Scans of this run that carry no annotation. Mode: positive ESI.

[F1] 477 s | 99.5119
78.9986: 144,
88.0045: 470,
89.0067: 91,
92.9487: 95,
97.0095: 999,
97.9587: 114,
98.0063: 354

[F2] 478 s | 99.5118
88.0034: 669,
89.0012: 249,
92.9441: 56,
97.0098: 999,
98.0072: 264

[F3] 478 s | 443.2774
81.0688: 87,
83.0848: 52,
95.0839: 50,
114.9832: 52,
121.0998: 49,
123.0397: 58,
165.0357: 48,
197.0739: 47,
440.3745: 50,
440.8505: 50,
441.1839: 49,
441.3334: 116,
441.3647: 112,
443.2780: 999

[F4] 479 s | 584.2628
165.0657: 77,
194.1354: 87,
211.0864: 228,
228.1022: 83,
240.1270: 87,
246.1224: 74,
264.2735: 74,
271.1036: 103,
286.1288: 215,
299.1380: 999,
300.1467: 233,
301.1609: 236,
310.9173: 103,
582.2839: 98

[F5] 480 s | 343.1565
105.0334: 659,
107.0834: 140,
115.9633: 242,
116.9698: 145,
144.9942: 136,
151.0773: 280,
163.0772: 999,
164.0814: 285,
164.1142: 157,
182.9111: 221,
286.9708: 153,
331.9763: 123,
335.2926: 128,
341.1135: 157

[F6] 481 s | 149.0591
100.9564: 137,
105.0471: 174,
116.9702: 248,
126.0292: 154,
126.9684: 124,
130.9624: 151,
137.8737: 47,
149.0582: 999

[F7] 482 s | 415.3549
82.0735: 87,
95.0851: 212,
110.1043: 87,
119.0856: 142,
124.0430: 87,
134.1064: 97,
135.1179: 152,
201.1256: 95,
321.3166: 158,
395.1775: 93,
395.3471: 140,
398.3778: 198,
413.3804: 113,
415.3573: 999

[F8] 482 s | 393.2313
105.0313: 272,
121.1007: 282,
142.9799: 203,
153.0212: 258,
154.9994: 441,
157.0168: 379,
174.9902: 293,
179.0068: 231,
185.0113: 193,
203.0227: 238,
209.0815: 262,
251.1130: 238,
253.1093: 214,
393.2315: 999

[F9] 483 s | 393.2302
81.0703: 265,
131.0866: 203,
140.9853: 203,
145.1006: 173,
147.1174: 208,
171.0316: 208,
189.0057: 176,
199.0323: 143,
203.0230: 230,
225.0398: 142,
283.1295: 150,
323.1558: 169,
391.2094: 235,
393.2277: 999

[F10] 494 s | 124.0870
83.0602: 65,
101.9521: 86,
115.9616: 95,
116.9742: 244,
124.0849: 999

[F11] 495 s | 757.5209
95.0853: 48,
117.0910: 71,
133.0610: 44,
147.0788: 43,
164.0786: 41,
197.0186: 38,
286.2124: 49,
389.2475: 45,
408.3294: 40,
412.2189: 44,
467.2106: 40,
516.3398: 48,
521.2391: 40,
757.5230: 999

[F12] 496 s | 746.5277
81.0309: 999,
101.0967: 252,
117.0918: 464,
157.1044: 527,
175.1378: 212,
186.1260: 490,
233.1722: 247,
331.2057: 270,
389.2500: 424,
390.2586: 199,
563.3740: 285,
679.4624: 338,
737.5045: 212,
744.8365: 252

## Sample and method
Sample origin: Homo sapiens
Instrument: maXis
Extract: ethanol extraction
Material: stool
Clinical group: rotavirus vaccine non-responder
Recent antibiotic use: <1 month
Project: CMI - UVA Fecal Metabolomics 10.11.2018
